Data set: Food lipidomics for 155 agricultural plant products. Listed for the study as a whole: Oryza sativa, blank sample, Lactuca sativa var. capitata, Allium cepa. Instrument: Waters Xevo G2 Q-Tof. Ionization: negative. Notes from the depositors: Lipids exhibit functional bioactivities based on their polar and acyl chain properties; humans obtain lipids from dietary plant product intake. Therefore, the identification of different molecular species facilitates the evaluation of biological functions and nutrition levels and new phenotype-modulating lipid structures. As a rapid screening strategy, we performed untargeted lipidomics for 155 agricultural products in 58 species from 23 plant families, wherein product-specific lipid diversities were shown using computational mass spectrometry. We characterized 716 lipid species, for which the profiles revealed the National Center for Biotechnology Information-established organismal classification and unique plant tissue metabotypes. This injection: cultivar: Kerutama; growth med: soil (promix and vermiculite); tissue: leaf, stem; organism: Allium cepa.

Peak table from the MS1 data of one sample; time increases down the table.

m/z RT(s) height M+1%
796.395 62 2.0e2 -
197.807 62 6.9e2 -
182.954 62 2.9e2 -
187.861 62 2.5e2 -
199.804 63 3.4e2 -
738.104 63 2.5e2 -
142.883 63 3.0e2 -
158.975 63 4.5e2 -
116.926 63 3.6e2 -
755.421 63 3.2e2 64
805.373 63 2.1e2 -
707.404 64 6.7e2 -
320.719 64 2.5e2 -
868.387 64 1.9e2 -
755.410 64 4.1e2 -
137.008 64 3.0e2 -
263.894 64 2.8e2 -
832.254 64 2.2e2 -
210.952 64 6.2e2 -
158.973 64 5.9e2 -
221.842 65 8.1e2 -
360.276 65 3.3e2 -
708.420 65 2.1e2 -
303.941 65 2.1e2 -
206.972 65 3.8e2 -
341.049 65 2.4e2 -
324.719 65 2.0e2 -
671.469 65 1.9e2 -
100.934 65 7.8e2 -
745.375 65 5.2e2 -
744.385 65 5.1e2 -
295.046 65 3.3e2 -
180.916 65 2.6e2 -
771.404 65 4.2e2 -
132.868 65 2.4e2 -
144.924 66 2.7e2 -
160.838 66 2.3e2 -
439.138 66 2.2e2 -
252.999 66 1.9e2 -
708.402 66 5.9e2 -
197.806 66 4.5e2 -
257.821 66 4.5e2 -
299.007 66 1.9e2 -
755.418 67 4.9e2 -
255.823 67 4.8e2 -
770.404 67 6.7e2 -
322.721 67 3.9e2 -
313.970 67 2.4e2 -
743.379 68 6.7e2 -
305.936 68 1.9e2 -
221.846 68 6.7e2 -
144.881 68 2.6e2 -
134.864 69 3.0e2 -
228.956 69 2.7e2 -
223.841 69 1.9e2 -
206.972 69 4.2e2 -
197.810 69 5.1e2 -
210.949 70 4.7e2 -
162.840 70 3.4e2 -
263.892 70 3.1e2 -
195.812 70 4.7e2 -
297.875 70 3.5e2 -
607.343 71 2.9e2 -
127.872 71 3.5e2 -
134.897 71 2.2e2 -
197.810 72 3.6e2 -
291.194 72 2.5e2 -
722.371 72 2.7e2 -
675.350 72 4.6e2 -
178.978 72 2.6e2 -
261.892 73 6.6e2 -
263.887 73 3.2e2 -
197.807 73 4.9e2 -
158.975 73 4.4e2 -
125.875 73 2.5e2 -
210.952 73 6.4e2 -
671.468 73 2.9e2 -
169.873 73 2.0e2 -
676.358 74 2.2e2 -
311.168 74 7.7e2 -
137.010 74 4.2e2 -
241.216 74 4.1e2 -
303.935 74 2.4e2 -
295.044 74 2.1e2 -
195.809 74 4.7e2 -
206.974 74 3.5e2 -
562.314 74 2.8e2 -
178.977 74 3.2e2 -
669.449 74 2.9e2 -
223.847 74 2.2e2 -
134.864 75 2.1e2 -
322.714 75 3.9e2 -
241.216 76 3.3e2 -
199.805 76 3.2e2 -
722.362 76 4.7e2 -
223.839 76 3.0e2 -
221.839 77 8.2e2 -
312.254 77 5.8e2 -
722.380 77 3.2e2 -
252.999 77 3.9e2 -
562.309 77 2.6e2 -
675.352 77 6.5e2 -
195.814 77 4.6e2 -
160.841 77 4.3e2 -
341.048 78 2.0e2 -
255.824 78 5.8e2 -
162.837 78 3.1e2 -
263.892 78 3.1e2 -
142.883 78 3.0e2 -
671.467 78 2.8e2 -
595.291 79 7.2e2 -
303.940 79 4.8e2 -
144.880 79 2.7e2 -
474.267 79 3.9e2 -
124.053 79 2.6e2 -
206.970 79 2.9e2 -
101.934 79 2.5e2 -
691.431 79 2.1e2 -
722.390 80 2.3e2 -
257.819 80 4.3e2 -
158.973 80 3.8e2 -
445.233 80 2.6e2 -
721.377 80 2.8e2 -
189.857 80 2.3e2 -
263.893 81 5.1e2 -
320.713 81 4.3e2 -
305.933 81 2.8e2 -
197.809 81 5.9e2 -
142.883 81 3.2e2 -
178.980 81 3.0e2 -
263.885 82 2.3e2 -
257.818 83 7.6e2 -
299.867 83 3.7e2 -
297.867 83 2.4e2 -
261.888 83 4.8e2 -
199.807 83 2.8e2 -
106.042 83 2.7e2 -
195.812 83 4.9e2 -
507.268 84 8.2e2 -
158.973 84 3.3e2 -
160.842 84 3.4e2 -
184.950 84 3.1e2 -
321.761 84 2.8e2 -
320.717 85 5.4e2 -
210.952 85 3.7e2 -
162.840 85 4.7e2 -
132.867 85 2.2e2 -
295.226 85 5.6e2 -
341.047 85 2.7e2 -
137.011 85 2.3e2 -
293.179 86 3.2e2 -
144.884 86 2.1e2 -
257.823 86 4.8e2 -
299.868 86 4.4e2 -
134.037 86 2.6e2 -
174.955 86 2.6e2 -
322.716 87 3.7e2 -
550.292 87 2.3e2 -
295.232 87 3.4e2 -
581.184 88 2.4e2 -
899.469 88 2.3e2 -
362.293 88 5.7e2 34
638.153 88 2.7e2 -
158.974 88 8.0e2 -
482.262 88 6.3e2 -
160.843 88 4.2e2 -
125.871 88 3.1e2 -
549.283 89 6.1e2 -
197.811 89 5.5e2 -
101.936 89 1.9e2 -
576.306 89 4.4e2 -
195.812 89 3.9e2 -
299.000 89 3.3e2 -
210.950 89 2.9e2 -
320.717 90 2.6e2 -
362.288 90 5.9e2 -
555.291 90 3.7e2 -
144.925 90 2.4e2 -
137.010 90 3.8e2 -
297.870 90 2.3e2 -
318.713 90 2.1e2 -
695.461 90 2.0e2 -
561.319 91 2.9e2 -
182.954 91 2.6e2 -
293.217 91 2.5e2 -
669.456 91 2.4e2 -
124.051 91 4.7e2 -
142.880 91 2.5e2 -
255.825 92 3.9e2 -
324.712 92 1.9e2 -
206.972 92 2.4e2 -
197.807 92 7.1e2 -
127.048 92 3.8e2 -
162.839 92 2.8e2 -
144.880 92 2.3e2 -
732.368 92 2.0e2 -
320.719 93 3.9e2 -
484.283 93 4.1e2 -
195.814 93 4.0e2 -
255.821 93 3.4e2 -
169.876 94 3.9e2 -
259.819 94 3.5e2 -
142.885 94 2.6e2 -
667.066 94 5.9e2 -
182.835 94 2.5e2 -
447.253 94 8.4e2 -
305.936 94 2.7e2 -
195.809 95 5.9e2 -
257.819 95 5.4e2 -
299.867 95 2.8e2 -
504.314 95 2.2e2 -
206.967 95 2.9e2 -
559.317 95 5.2e2 -
477.282 96 3.4e2 -
101.935 96 2.2e2 -
180.841 96 8.1e2 -
484.275 96 4.8e2 -
324.714 97 5.3e2 -
134.864 97 2.6e2 -
263.889 97 5.3e2 -
261.894 97 4.9e2 -
106.040 97 3.6e2 -
297.862 97 2.2e2 -
199.805 98 2.5e2 -
158.973 98 5.6e2 -
666.058 98 8.2e2 -
223.837 98 2.4e2 -
134.869 98 2.2e2 -
195.812 99 5.4e2 -
255.820 99 5.4e2 -
158.978 99 4.5e2 -
303.938 99 4.1e2 -
320.719 99 3.4e2 -
144.880 99 2.9e2 -
123.056 99 2.8e2 -
137.011 100 2.1e2 -
223.845 100 1.9e2 -
197.808 100 6.9e2 -
564.331 100 5.7e2 -
199.805 100 4.8e2 -
322.712 100 3.6e2 -
320.715 101 4.4e2 -
210.947 101 3.0e2 -
220.841 101 2.4e2 -
195.812 101 4.1e2 -
210.952 101 2.6e2 -
111.016 101 2.0e2 -
299.864 101 2.2e2 -
158.974 102 7.5e2 -
257.817 102 4.3e2 -
160.841 102 2.8e2 -
134.866 103 1.9e2 -
144.879 103 3.0e2 -
261.891 103 6.0e2 -
225.797 103 2.7e2 -
669.458 103 2.3e2 -
137.008 104 7.7e2 -
259.814 104 4.0e2 -
174.954 104 3.0e2 -
257.821 104 4.9e2 -
169.875 104 3.3e2 -
695.464 104 2.7e2 -
132.868 104 2.6e2 -
255.825 104 5.3e2 -
123.059 104 3.6e2 -
875.478 104 2.0e2 -
293.153 105 3.7e2 -
303.939 105 4.4e2 -
476.276 105 3.3e2 -
144.883 105 2.9e2 -
305.933 105 1.9e2 -
297.872 105 3.2e2 -
671.458 105 2.6e2 -
320.719 106 3.1e2 -
339.198 107 5.9e2 -
608.324 107 1.9e2 -
648.118 107 4.0e2 -
116.926 108 2.2e2 -
339.919 109 2.6e2 -
281.847 110 7.7e2 -
160.843 110 2.8e2 -
651.409 110 2.4e2 -
162.838 111 3.4e2 -
869.466 111 2.9e2 -
695.471 111 2.2e2 -
257.817 111 4.4e2 -
210.952 111 2.6e2 -
261.891 111 5.4e2 -
357.687 111 2.5e2 -
399.921 111 3.0e2 -
263.891 112 3.0e2 -
123.056 112 2.2e2 -
178.977 112 2.8e2 -
485.289 112 7.9e2 -
767.420 112 3.6e2 -
195.808 113 4.9e2 -
160.836 113 2.6e2 -
197.810 114 5.8e2 -
137.009 114 3.6e2 -
324.715 114 3.2e2 -
158.973 114 5.9e2 -
116.929 114 2.0e2 -
320.716 114 3.7e2 -
697.481 114 2.7e2 -
195.811 115 6.0e2 -
144.882 115 3.2e2 -
541.343 115 6.0e2 -
199.801 115 5.7e2 -
210.953 115 2.7e2 -
263.888 115 3.4e2 -
134.866 115 2.2e2 -
303.943 116 2.8e2 -
144.924 116 2.7e2 -
257.820 116 7.9e2 -
453.282 116 4.9e2 -
223.837 116 2.7e2 -
142.881 116 2.5e2 -
669.446 117 4.8e2 -
885.441 117 1.9e2 -
123.056 117 2.6e2 -
199.804 117 2.3e2 -
695.471 117 3.3e2 -
121.040 117 2.3e2 -
146.939 117 2.2e2 -
671.469 118 2.6e2 -
320.715 118 3.7e2 -
696.469 118 1.9e2 -
144.882 118 3.6e2 -
162.844 118 3.6e2 -
652.412 119 2.8e2 -
261.892 119 6.1e2 -
714.427 119 2.3e2 -
106.041 119 3.4e2 -
263.893 119 2.8e2 -
199.808 119 2.3e2 -
669.455 120 3.8e2 -
671.474 120 3.6e2 -
123.060 120 2.6e2 -
148.048 120 2.3e2 -
399.930 120 2.1e2 -
187.859 120 2.1e2 -
137.009 121 3.8e2 -
144.879 121 3.3e2 -
217.850 121 2.5e2 -
199.802 121 3.4e2 -
693.453 121 2.3e2 -
671.456 121 4.2e2 -
134.864 122 3.2e2 -
223.841 122 2.4e2 -
324.708 122 1.9e2 -
674.405 122 3.0e2 -
255.821 122 6.2e2 -
158.974 123 7.3e2 -
695.463 123 4.2e2 -
447.270 123 3.3e2 -
265.884 123 2.0e2 -
915.496 123 4.3e2 -
160.842 123 3.1e2 -
261.894 124 5.0e2 -
297.871 124 4.2e2 -
303.939 124 2.1e2 -
655.204 124 5.3e2 -
798.435 124 4.6e2 -
322.710 124 4.6e2 -
713.422 124 4.3e2 -
187.857 124 2.0e2 -
322.717 124 4.6e2 -
656.208 124 4.2e2 -
299.870 124 3.7e2 -
696.462 124 3.2e2 -
672.461 124 1.9e2 -
447.278 125 4.4e2 -
109.042 125 5.6e2 -
162.842 125 3.9e2 -
144.923 125 4.0e2 -
221.842 125 7.7e2 -
691.435 125 1.9e2 -
257.820 126 4.0e2 -
271.230 126 5.4e2 -
324.715 126 2.3e2 -
210.950 126 2.2e2 -
197.808 126 6.5e2 -
865.504 126 4.8e2 -
671.461 126 2.7e2 59
322.714 126 2.3e2 -
927.505 126 2.2e2 -
255.825 127 5.2e2 -
447.276 127 3.4e2 -
116.930 127 3.4e2 -
768.453 127 5.6e2 -
805.513 127 2.9e2 -
136.050 127 1.9e2 -
669.446 128 6.2e2 -
320.712 128 3.7e2 -
600.348 129 8.0e2 -
869.477 129 5.5e2 -
627.365 129 3.1e2 -
602.351 129 2.9e2 -
182.838 129 2.4e2 -
662.339 129 5.7e2 -
